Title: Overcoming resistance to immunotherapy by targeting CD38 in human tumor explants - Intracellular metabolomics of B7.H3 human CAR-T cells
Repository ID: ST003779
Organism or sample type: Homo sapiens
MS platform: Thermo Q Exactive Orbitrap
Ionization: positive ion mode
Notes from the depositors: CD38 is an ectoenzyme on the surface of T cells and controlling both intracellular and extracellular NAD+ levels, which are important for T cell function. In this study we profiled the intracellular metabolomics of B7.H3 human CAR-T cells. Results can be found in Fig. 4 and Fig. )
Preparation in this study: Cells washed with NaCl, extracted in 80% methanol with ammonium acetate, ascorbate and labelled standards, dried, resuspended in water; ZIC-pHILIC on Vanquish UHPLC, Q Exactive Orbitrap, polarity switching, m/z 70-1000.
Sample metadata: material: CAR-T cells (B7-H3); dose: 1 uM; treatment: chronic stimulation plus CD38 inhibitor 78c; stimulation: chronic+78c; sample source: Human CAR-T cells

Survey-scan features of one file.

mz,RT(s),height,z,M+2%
343.190,586,4.0e5,-,-
212.085,586,3.1e5,-,-
338.119,586,2.7e5,-,-
254.019,586,2.5e5,-,-
238.045,587,2.4e6,-,-
234.077,587,2.3e6,1,-
364.124,587,2.8e5,-,-
214.099,588,4.8e5,-,-
124.041,588,2.6e5,-,-
257.149,588,2.6e5,-,-
195.003,588,2.6e5,-,-
184.139,590,1.4e6,-,-
89.055,590,7.8e5,-,-
399.129,590,7.3e5,-,-
421.111,590,5.3e5,-,-
242.284,590,2.7e5,-,-
168.069,590,2.6e5,-,-
126.074,590,2.5e5,-,-
171.077,591,2.4e6,1,-
264.047,591,1.1e6,-,-
329.062,591,1.1e6,-,-
131.034,591,5.9e5,-,-
690.048,591,3.6e5,-,-
85.029,591,3.4e5,-,-
222.029,592,1.5e6,-,-
395.161,592,1.4e6,-,-
156.042,592,1.1e6,-,-
153.071,592,1.0e6,-,-
149.058,592,1.0e6,-,-
107.066,592,8.8e5,-,-
366.024,592,6.2e5,-,-
306.130,592,4.5e5,-,-
279.159,592,3.6e5,-,-
226.038,592,3.4e5,-,-
177.090,592,3.3e5,-,-
317.083,592,3.3e5,-,-
170.042,592,2.7e5,-,-
135.060,592,2.7e5,-,-
131.047,592,2.6e5,-,-
412.113,592,2.6e5,-,-
318.177,592,2.5e5,-,-
263.050,593,9.7e5,-,-
339.108,593,5.8e5,-,-
375.091,593,5.7e5,-,-
353.108,593,4.3e5,-,-
389.121,593,4.1e5,-,-
353.096,593,2.6e5,-,-
184.063,594,2.2e6,-,-
184.141,594,1.5e6,-,-
192.024,594,1.4e6,-,-
148.066,594,1.3e6,-,-
184.100,594,7.8e5,-,-
166.026,594,4.8e5,-,-
85.048,594,4.1e5,-,-
219.098,594,3.4e5,-,-
202.978,594,3.3e5,-,-
747.635,594,3.0e5,-,-
71.073,594,2.4e5,-,-
176.103,595,1.6e6,-,-
284.033,595,8.1e5,-,-
130.098,595,6.7e5,-,-
427.106,595,6.7e5,-,-
184.045,595,6.0e5,-,-
337.135,595,4.8e5,-,-
130.054,595,3.4e5,-,-
159.077,596,1.5e6,-,-
184.087,596,1.0e6,-,-
194.085,596,8.8e5,-,-
142.098,596,4.4e5,-,-
113.071,596,3.5e5,-,-
154.098,598,2.2e6,1,8
256.094,598,1.5e6,-,-
504.181,598,8.5e5,1,-
232.093,598,5.3e5,-,-
170.118,598,3.3e5,-,-
228.038,599,5.2e5,-,-
815.509,599,3.1e5,-,-
110.071,599,2.9e5,-,-
164.056,600,7.6e5,-,-
116.071,600,2.9e5,-,-
341.028,600,2.8e5,-,-
86.096,601,1.4e6,-,-
358.123,601,6.3e5,-,-
482.199,601,5.7e5,-,-
212.104,601,4.8e5,-,-
178.009,601,4.4e5,-,-
162.076,601,3.3e5,-,-
157.061,601,2.7e5,-,-
307.064,601,2.5e5,-,-
183.019,601,2.5e5,-,-
88.039,602,1.4e6,-,-
212.064,602,1.2e6,-,-
263.087,602,9.3e5,-,-
92.047,602,6.0e5,-,-
336.140,602,5.3e5,-,-
220.082,602,4.3e5,-,-
74.024,602,4.0e5,-,-
398.083,602,3.3e5,-,-
229.082,602,2.9e5,-,-
212.085,602,2.7e5,-,-
